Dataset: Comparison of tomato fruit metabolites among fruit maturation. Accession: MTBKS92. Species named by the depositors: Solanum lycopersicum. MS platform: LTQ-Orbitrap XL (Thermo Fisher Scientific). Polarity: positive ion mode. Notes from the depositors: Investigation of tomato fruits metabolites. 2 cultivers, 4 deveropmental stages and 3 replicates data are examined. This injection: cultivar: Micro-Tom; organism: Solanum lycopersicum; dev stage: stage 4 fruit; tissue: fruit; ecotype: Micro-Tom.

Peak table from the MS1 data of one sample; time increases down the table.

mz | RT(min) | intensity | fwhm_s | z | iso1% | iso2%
102.091 | 0.07 | 1.1e6 | 12 | - | - | -
102.091 | 0.23 | 1.1e6 | 10 | - | - | -
141.959 | 0.26 | 4.2e5 | 34 | - | - | -
102.091 | 0.39 | 1.3e6 | 23 | - | - | -
103.112 | 0.49 | 5.6e5 | 19 | - | - | -
102.091 | 0.52 | 1.2e6 | 14 | - | - | -
156.014 | 0.69 | 3.0e6 | 4 | 1 | 8 | 30
129.040 | 0.69 | 2.8e6 | 4 | 1 | 7 | 23
146.165 | 0.69 | 1.0e6 | 7 | 1 | 7 | -
110.009 | 0.71 | 4.4e7 | 5 | 1 | 3 | 10
170.066 | 0.71 | 2.0e7 | 5 | 1 | 7 | 14
223.989 | 0.71 | 1.3e7 | 6 | 1 | 26 | 29
128.019 | 0.71 | 4.7e6 | 6 | 1 | 5 | 15
265.016 | 0.71 | 4.4e6 | 6 | 1 | 26 | 33
239.967 | 0.71 | 4.0e6 | 5 | 1 | 11 | 15
167.013 | 0.71 | 3.0e6 | 6 | - | - | -
242.000 | 0.71 | 2.5e6 | 6 | - | - | -
169.046 | 0.71 | 1.6e6 | 6 | 1 | 8 | 14
200.973 | 0.71 | 1.4e6 | 6 | 1 | 19 | 26
198.940 | 0.71 | 1.4e6 | 5 | - | - | -
182.962 | 0.71 | 1.1e6 | 5 | - | - | -
382.928 | 0.71 | 1.1e6 | 5 | - | - | -
258.998 | 0.71 | 9.0e5 | 5 | 1 | 12 | -
423.955 | 0.71 | 8.0e5 | 5 | - | - | -
268.948 | 0.71 | 7.0e5 | 5 | - | - | -
384.926 | 0.71 | 5.7e5 | 5 | - | - | -
303.077 | 0.71 | 4.6e5 | 5 | - | - | -
425.952 | 0.71 | 4.4e5 | 5 | - | - | -
309.974 | 0.71 | 4.2e5 | 5 | - | - | -
353.947 | 0.71 | 4.0e5 | 5 | - | - | -
151.035 | 0.73 | 5.1e7 | 6 | 1 | 5 | 14
125.986 | 0.73 | 6.8e6 | 6 | 1 | 3 | -
152.036 | 0.73 | 6.4e6 | 6 | 1 | 9 | 6
111.010 | 0.73 | 5.9e6 | 5 | 1 | 5 | 3
129.040 | 0.73 | 5.0e6 | 4 | 1 | 4 | 13
284.046 | 0.73 | 2.9e6 | 6 | 1 | 27 | 29
171.067 | 0.73 | 2.5e6 | 6 | 1 | 11 | 6
243.020 | 0.73 | 2.2e6 | 6 | 1 | 22 | 30
123.040 | 0.73 | 1.5e6 | 6 | 1 | 13 | 14
189.097 | 0.73 | 1.4e6 | 6 | 1 | 6 | 12
102.034 | 0.73 | 1.2e6 | 6 | - | - | -
147.050 | 0.73 | 1.1e6 | 6 | 1 | 13 | 19
132.998 | 0.73 | 1.1e6 | 6 | 1 | 13 | 10
114.988 | 0.73 | 1.0e6 | 6 | 1 | 13 | 18
171.992 | 0.73 | 9.5e5 | 6 | - | - | -
105.003 | 0.73 | 9.2e5 | 6 | 1 | 12 | 25
175.045 | 0.73 | 8.7e5 | 6 | 1 | 12 | 15
186.044 | 0.73 | 8.5e5 | 6 | 1 | 5 | -
243.000 | 0.73 | 7.6e5 | 5 | - | - | -
261.031 | 0.73 | 7.2e5 | 5 | 1 | 20 | 26
243.997 | 0.73 | 7.1e5 | 6 | - | - | -
129.020 | 0.73 | 7.0e5 | 6 | - | - | -
157.015 | 0.73 | 6.8e5 | 6 | 1 | 8 | -
130.040 | 0.73 | 6.4e5 | 6 | - | - | -
197.041 | 0.73 | 5.7e5 | 6 | 1 | 8 | -
145.017 | 0.73 | 5.1e5 | 6 | - | - | -
188.077 | 0.73 | 4.2e5 | 6 | 1 | 17 | -
147.113 | 0.75 | 5.7e6 | 5 | 1 | 5 | -
130.086 | 0.75 | 1.1e6 | 5 | - | - | -
164.074 | 0.77 | 4.7e5 | 8 | - | - | -
174.896 | 0.80 | 2.1e6 | 4 | - | - | -
189.160 | 0.80 | 1.9e6 | 6 | - | - | -
273.136 | 0.80 | 3.9e5 | 6 | - | - | -
134.045 | 0.82 | 1.2e6 | 4 | - | - | -
147.076 | 0.82 | 1.0e6 | 6 | - | - | -
222.029 | 0.82 | 6.4e5 | 6 | - | - | -
148.060 | 0.82 | 4.8e5 | 4 | - | - | -
171.017 | 0.82 | 4.7e5 | 4 | - | - | -
104.107 | 0.84 | 2.5e7 | 4 | 1 | 5 | -
176.092 | 0.84 | 3.0e6 | 7 | 1 | 7 | -
175.119 | 0.84 | 2.0e6 | 5 | 1 | 5 | -
156.077 | 0.84 | 1.6e6 | 6 | 1 | 5 | -
116.034 | 0.84 | 6.6e5 | 5 | - | - | -
322.150 | 0.84 | 4.1e5 | 6 | - | - | -
219.027 | 0.86 | 2.3e7 | 6 | 1 | 6 | 7
160.097 | 0.86 | 3.5e6 | 6 | 1 | 5 | -
249.037 | 0.86 | 3.1e6 | 6 | - | - | -
118.086 | 0.86 | 1.4e6 | 3 | - | - | -
282.087 | 0.86 | 1.1e6 | 5 | - | - | -
203.053 | 0.86 | 7.3e5 | 5 | - | - | -
148.080 | 0.86 | 6.7e5 | 11 | - | - | -
279.048 | 0.86 | 5.7e5 | 12 | - | - | -
270.118 | 0.86 | 3.9e5 | 7 | - | - | -
104.071 | 0.88 | 1.5e7 | 5 | 1 | 5 | -
130.050 | 0.88 | 5.1e6 | 7 | 1 | 6 | -
191.103 | 0.88 | 1.1e6 | 6 | - | - | -
184.073 | 0.88 | 1.1e6 | 12 | - | - | -
102.055 | 0.88 | 8.0e5 | 14 | - | - | -
446.187 | 0.88 | 7.2e5 | 6 | - | - | -
266.123 | 0.88 | 6.2e5 | 5 | - | - | -
818.277 | 0.88 | 3.9e5 | 5 | 1 | 31 | -
381.079 | 0.90 | 2.9e7 | 11 | 1 | 13 | 7
138.055 | 0.90 | 1.5e7 | 5 | 1 | 7 | -
148.060 | 0.90 | 1.2e7 | 9 | 1 | 5 | 1
116.071 | 0.90 | 7.1e6 | 3 | 1 | 6 | -
118.086 | 0.90 | 5.3e6 | 3 | - | - | -
286.092 | 0.90 | 3.2e6 | 5 | 1 | 12 | -
723.196 | 0.90 | 2.1e6 | 6 | 1 | 23 | 5
490.177 | 0.90 | 1.7e6 | 6 | 1 | 20 | -
432.171 | 0.90 | 9.0e5 | 9 | 1 | 18 | -
